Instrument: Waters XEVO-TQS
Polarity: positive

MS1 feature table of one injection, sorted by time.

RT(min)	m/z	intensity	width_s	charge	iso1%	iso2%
19.18	125.724	4.4e6	57	-	-	-
19.18	125.852	4.4e6	89	-	-	-
19.18	162.913	4.2e6	25	-	-	-
19.18	275.888	3.7e6	44	-	-	-
19.18	184.164	3.6e6	35	-	-	-
19.23	150.944	4.1e6	41	-	-	-
19.23	59.988	4.0e6	25	-	-	-
19.28	117.979	4.2e6	66	-	-	-
19.28	118.107	3.7e6	32	-	-	-
19.34	152.160	4.8e6	28	-	-	-
19.34	304.691	4.7e6	25	-	-	-
19.34	224.937	4.6e6	41	-	-	-
19.34	334.071	4.4e6	38	-	-	-
19.34	149.151	4.4e6	54	-	-	-
19.34	151.712	4.1e6	32	-	-	-
19.34	171.106	4.0e6	22	-	-	-
19.34	166.690	3.9e6	16	-	-	-
19.34	295.026	3.8e6	35	-	-	-
19.34	167.202	3.7e6	19	-	-	-
19.39	152.800	4.7e6	19	-	-	-
19.39	170.786	4.4e6	19	-	-	-
19.39	313.909	4.0e6	70	-	-	-
19.39	210.535	3.9e6	57	-	-	-
19.39	166.626	3.4e6	25	-	-	-
19.44	304.819	4.8e6	73	-	-	-
19.44	275.312	4.2e6	32	-	-	-
19.44	346.361	4.2e6	13	-	-	-
19.44	191.077	4.0e6	44	-	-	-
19.44	279.792	3.5e6	22	-	-	-
19.50	167.074	4.4e6	47	-	-	-
19.50	247.212	4.3e6	111	-	-	-
19.50	276.016	4.2e6	22	-	-	-
19.50	170.850	4.1e6	28	-	-	-
19.55	114.075	4.9e6	41	-	-	-
19.55	227.882	4.4e6	25	-	-	-
19.55	361.083	4.0e6	22	-	-	-
19.60	125.788	4.6e6	44	-	-	-
19.60	223.913	4.3e6	95	-	-	-
19.65	125.340	4.7e6	22	-	-	-
19.65	184.740	4.5e6	32	-	-	-
19.65	228.138	4.1e6	60	-	-	-
19.71	304.883	4.6e6	76	-	-	-
19.71	126.044	4.5e6	183	-	-	-
19.71	202.278	4.4e6	28	-	-	-
19.71	200.102	4.3e6	22	-	-	-
19.71	226.857	4.1e6	76	-	-	-
19.71	190.821	3.9e6	25	-	-	-
19.76	312.500	4.8e6	41	-	-	-
19.76	314.165	4.4e6	32	-	-	-
19.76	201.254	4.3e6	19	-	-	-
19.76	203.046	3.9e6	35	-	-	-
19.81	123.036	4.4e6	28	-	-	-
19.86	167.906	4.3e6	38	-	-	-
19.86	162.913	3.8e6	22	-	-	-
19.92	195.045	4.5e6	32	-	-	-
19.92	178.851	3.9e6	32	-	-	-
19.97	178.915	4.8e6	38	-	-	-
19.97	113.883	4.7e6	44	-	-	-
19.97	152.032	4.3e6	25	-	-	-
20.08	167.970	4.8e6	32	-	-	-
20.08	247.148	4.6e6	212	-	-	-
20.13	210.023	4.8e6	66	-	-	-
20.13	166.818	4.6e6	111	-	-	-
20.13	127.132	4.5e6	41	-	-	-
20.13	312.692	4.4e6	16	-	-	-
20.13	274.544	4.1e6	28	-	-	-
20.18	313.973	4.7e6	73	-	-	-
20.18	295.218	4.5e6	44	-	-	-
20.18	312.628	4.4e6	44	-	-	-
20.18	171.106	4.0e6	35	-	-	-
20.23	206.951	4.7e6	35	-	-	-
20.23	314.229	4.4e6	54	-	-	-
20.29	313.781	4.7e6	25	-	-	-
20.29	170.978	4.6e6	47	-	-	-
20.29	195.109	4.2e6	44	-	-	-
20.29	98.265	4.1e6	28	-	-	-
20.34	212.135	4.4e6	28	-	-	-
20.39	207.079	4.4e6	32	-	-	-
20.44	227.049	4.8e6	101	-	-	-
20.44	191.013	4.6e6	32	-	-	-
20.44	224.041	4.5e6	32	-	-	-
20.44	167.010	4.4e6	16	-	-	-
20.44	275.312	4.4e6	35	-	-	-
20.50	114.075	4.5e6	22	-	-	-
20.50	154.016	4.1e6	35	-	-	-
20.55	353.978	4.2e6	32	-	-	-
20.66	303.987	4.8e6	22	-	-	-
20.71	312.756	4.5e6	13	-	-	-
20.71	140.702	4.2e6	35	-	-	-
20.76	364.155	4.6e6	28	-	-	-
20.81	209.831	4.8e6	47	-	-	-
20.81	168.162	4.4e6	22	-	-	-
20.87	181.604	4.4e6	25	-	-	-
20.87	167.138	4.3e6	35	-	-	-
20.87	363.707	4.1e6	25	-	-	-
21.02	202.918	4.7e6	35	-	-	-
21.02	333.559	4.4e6	28	-	-	-
21.08	203.942	4.5e6	47	-	-	-
21.24	145.567	4.3e6	32	-	-	-
21.39	148.831	4.5e6	35	-	-	-
21.39	166.946	4.5e6	32	-	-	-
21.76	122.972	4.7e6	32	-	-	-
21.76	180.451	4.7e6	25	-	-	-
21.87	363.835	4.7e6	25	-	-	-
21.97	167.138	4.4e6	35	-	-	-
22.03	208.935	4.6e6	35	-	-	-
22.08	359.803	4.9e6	38	-	-	-
22.18	304.051	4.6e6	28	-	-	-
22.82	163.873	4.7e6	22	-	-	-
23.08	360.123	4.8e6	28	-	-	-
23.56	326.966	4.9e6	32	-	-	-
23.82	360.187	4.7e6	35	-	-	-
23.98	143.711	4.8e6	28	-	-	-
23.98	344.889	4.4e6	13	-	-	-
24.03	242.987	4.3e6	32	-	-	-
24.08	122.268	4.7e6	35	-	-	-
24.19	309.492	4.7e6	25	-	-	-
24.19	176.611	4.5e6	35	-	-	-
24.24	333.367	4.7e6	16	-	-	-
24.29	312.436	4.1e6	28	-	-	-
24.35	122.204	4.7e6	25	-	-	-
24.40	145.695	4.3e6	16	-	-	-
24.40	305.076	4.0e6	38	-	-	-
24.61	145.311	4.7e6	22	-	-	-
24.61	243.051	4.5e6	19	-	-	-
24.66	158.625	4.6e6	16	-	-	-
24.72	360.315	4.4e6	16	-	-	-
